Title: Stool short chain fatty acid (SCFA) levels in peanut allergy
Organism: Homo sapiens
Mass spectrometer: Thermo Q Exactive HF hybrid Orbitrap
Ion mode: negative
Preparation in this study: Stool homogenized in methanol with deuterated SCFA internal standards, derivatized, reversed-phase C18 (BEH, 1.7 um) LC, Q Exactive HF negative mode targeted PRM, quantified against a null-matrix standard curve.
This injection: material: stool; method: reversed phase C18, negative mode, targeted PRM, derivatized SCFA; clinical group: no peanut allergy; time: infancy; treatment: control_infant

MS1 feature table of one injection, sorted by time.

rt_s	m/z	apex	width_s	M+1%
354	295.9823	2.3e4	7	-
354	311.0566	2.3e4	5	-
354	182.0881	2.2e4	5	-
354	184.9180	1.6e4	3	-
354	311.0691	1.4e4	3	-
354	321.9409	3.5e4	5	-
354	318.9221	2.5e4	6	-
354	395.1595	2.1e4	5	-
354	210.9400	1.7e4	2	-
354	286.0875	1.4e4	3	-
355	293.9668	3.9e4	4	-
355	263.0525	3.1e4	7	-
355	406.9673	2.9e4	7	-
355	234.9116	2.7e4	72	-
355	292.0342	2.6e4	6	-
355	308.0377	2.5e4	3	-
355	292.0248	2.2e4	5	-
355	320.9192	2.0e4	5	-
355	210.0628	1.7e4	2	-
355	343.0065	1.7e4	7	-
355	257.9137	1.3e4	2	-
355	338.9796	4.1e4	6	-
355	392.1408	3.1e4	5	-
355	154.0692	2.6e4	8	-
355	187.0721	2.2e4	10	-
355	331.9699	1.9e4	3	-
355	203.3273	1.8e4	6	-
355	226.9273	1.8e4	32	-
355	228.9633	1.4e4	4	-
355	260.0057	1.2e4	3	-
355	236.0528	3.3e4	5	-
355	299.0011	3.1e4	6	-
355	295.0434	2.9e4	6	-
355	207.9339	2.2e4	1	-
355	275.8798	1.9e4	32	-
355	294.8704	1.7e4	38	-
355	429.1208	1.6e4	2	-
355	426.1020	1.4e4	3	-
355	304.1430	1.3e4	3	-
355	234.0494	1.3e4	5	-
355	182.9209	3.1e4	4	-
355	293.9822	2.7e4	7	-
355	200.1660	2.1e4	6	-
355	233.9845	1.5e4	12	-
356	243.0813	2.7e4	6	-
356	283.0685	1.8e4	4	-
356	213.0544	1.8e4	2	-
356	217.9616	1.5e4	23	-
356	179.0931	4.4e4	5	-
356	176.0225	4.4e4	6	-
356	270.1110	4.3e4	5	-
356	201.0412	4.3e4	2	-
356	188.0226	4.2e4	2	-
356	300.1216	4.2e4	5	-
356	233.0789	4.2e4	4	-
356	204.0774	4.1e4	5	-
356	186.0667	4.1e4	4	-
356	256.0841	4.0e4	6	-
356	227.0683	3.9e4	6	-
356	234.0630	3.9e4	6	-
356	158.0562	3.8e4	2	-
356	248.1153	3.4e4	4	-
356	182.0467	3.4e4	5	-
356	272.0792	3.3e4	6	-
356	179.0455	3.2e4	5	-
356	188.0654	3.1e4	3	-
356	202.0616	3.1e4	6	-
356	246.0633	3.0e4	5	-
356	316.1165	3.0e4	4	-
356	239.0684	3.0e4	5	-
356	274.1061	3.0e4	7	-
356	280.1052	2.9e4	6	-
356	166.0726	2.9e4	7	-
356	305.1007	2.9e4	4	-
356	151.0252	2.8e4	1	-
356	315.1215	2.8e4	6	-
356	281.1085	2.7e4	6	-
356	314.1011	2.7e4	8	-
356	221.0788	2.6e4	4	-
356	245.0679	2.6e4	5	-
356	288.1104	2.5e4	20	-
356	331.1164	2.4e4	4	-
356	275.1264	2.4e4	4	-
356	228.0988	2.4e4	4	-
356	199.0385	2.3e4	4	-
356	288.1217	2.3e4	4	-
356	267.1102	2.3e4	3	-
356	319.1162	2.2e4	5	-
356	244.0950	2.2e4	9	-
356	176.0934	2.2e4	4	-
356	309.1220	2.1e4	3	-
356	249.0629	2.1e4	3	-
356	240.0626	2.1e4	8	-
356	206.0759	2.0e4	3	-
356	272.0902	2.0e4	3	-
356	200.0226	1.9e4	2	-
356	245.1155	1.9e4	6	-
356	243.0886	1.9e4	5	-
356	284.0902	1.9e4	4	-
356	175.0257	1.8e4	34	-
